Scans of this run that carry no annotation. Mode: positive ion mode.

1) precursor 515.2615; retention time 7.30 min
mass_to_charge = [176.129, 203.070, 206.834, 279.304, 282.084, 328.189, 328.913, 354.902, 389.247, 397.207, 471.163, 487.270, 512.443, 515.263]
rel_int = [120, 118, 116, 137, 135, 173, 101, 140, 126, 142, 121, 132, 99, 1000]

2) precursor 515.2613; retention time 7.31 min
mass_to_charge = [224.150, 258.031, 263.123, 263.921, 274.101, 274.945, 286.956, 364.922, 381.087, 391.070, 415.005, 455.192, 497.396, 515.257]
rel_int = [83, 118, 163, 73, 108, 74, 73, 112, 113, 86, 95, 122, 65, 1000]

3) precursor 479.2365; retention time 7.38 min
mass_to_charge = [193.160, 222.080, 263.128, 264.134, 310.126, 336.132, 376.017, 385.235, 386.235, 387.214, 420.244, 432.232, 469.185, 477.268]
rel_int = [106, 103, 1000, 388, 878, 98, 103, 611, 171, 116, 118, 161, 92, 193]

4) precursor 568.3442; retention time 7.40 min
mass_to_charge = [235.130, 249.113, 278.154, 279.152, 280.168, 330.193, 425.940, 460.264, 470.259, 480.288, 524.317, 550.328, 552.311, 566.312]
rel_int = [133, 60, 1000, 184, 102, 72, 97, 79, 64, 64, 65, 114, 61, 68]

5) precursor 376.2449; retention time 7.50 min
mass_to_charge = [182.121, 215.059, 232.104, 250.163, 264.125, 265.133, 267.082, 270.240, 291.181, 311.290, 317.228, 339.219, 359.232, 376.243]
rel_int = [110, 134, 71, 113, 289, 97, 83, 103, 52, 256, 100, 68, 110, 1000]

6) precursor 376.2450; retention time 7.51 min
mass_to_charge = [204.102, 264.117, 265.120, 306.969, 316.224, 317.228, 326.336, 356.185, 376.248]
rel_int = [267, 152, 63, 56, 470, 69, 38, 82, 1000]

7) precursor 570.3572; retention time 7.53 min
mass_to_charge = [208.108, 222.128, 223.133, 280.170, 281.172, 442.270, 482.303, 494.317, 496.275, 512.313, 513.313, 514.316, 554.329, 555.320]
rel_int = [42, 448, 43, 1000, 273, 82, 58, 60, 48, 216, 58, 46, 396, 127]

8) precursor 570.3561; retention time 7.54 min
mass_to_charge = [210.129, 222.127, 223.129, 247.058, 280.170, 281.175, 405.223, 424.264, 512.314, 529.317, 534.357, 552.351, 554.323, 555.325]
rel_int = [121, 329, 257, 91, 1000, 157, 90, 156, 458, 117, 237, 122, 404, 187]

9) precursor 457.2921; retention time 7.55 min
mass_to_charge = [174.881, 212.094, 215.146, 224.130, 236.114, 268.170, 333.225, 341.234, 359.253, 365.272, 397.160, 400.323, 454.307, 457.291]
rel_int = [84, 88, 124, 164, 152, 168, 93, 82, 96, 91, 95, 80, 86, 1000]

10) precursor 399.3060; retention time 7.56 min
mass_to_charge = [236.150, 264.860, 293.142, 295.230, 314.212, 319.192, 363.093, 380.319, 399.305]
rel_int = [126, 55, 84, 70, 44, 51, 38, 47, 1000]

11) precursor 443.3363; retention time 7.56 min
mass_to_charge = [187.080, 221.135, 265.253, 269.178, 303.012, 333.245, 340.094, 340.321, 347.201, 365.156, 367.184, 440.419, 441.216, 443.332]
rel_int = [44, 62, 42, 63, 61, 48, 46, 88, 57, 73, 54, 48, 56, 1000]

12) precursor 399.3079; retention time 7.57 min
mass_to_charge = [214.123, 271.079, 308.256, 314.975, 318.182, 337.201, 351.180, 379.196, 399.306]
rel_int = [36, 41, 57, 45, 32, 22, 31, 48, 1000]

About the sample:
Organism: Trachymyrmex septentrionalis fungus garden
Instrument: maXis
Study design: Fungus garden samples from the ant Trachymyrmex septentrionalis were collected at several sites and extracted for untargeted LC-MS/MS. The data serve as a test set for the Network Annotation Propagation tool, with no experimental comparison.
Extract: dichloromethane/methanol
Material: fungus garden
Method: C18 reversed phase, ESI, maXis Q-TOF
Study: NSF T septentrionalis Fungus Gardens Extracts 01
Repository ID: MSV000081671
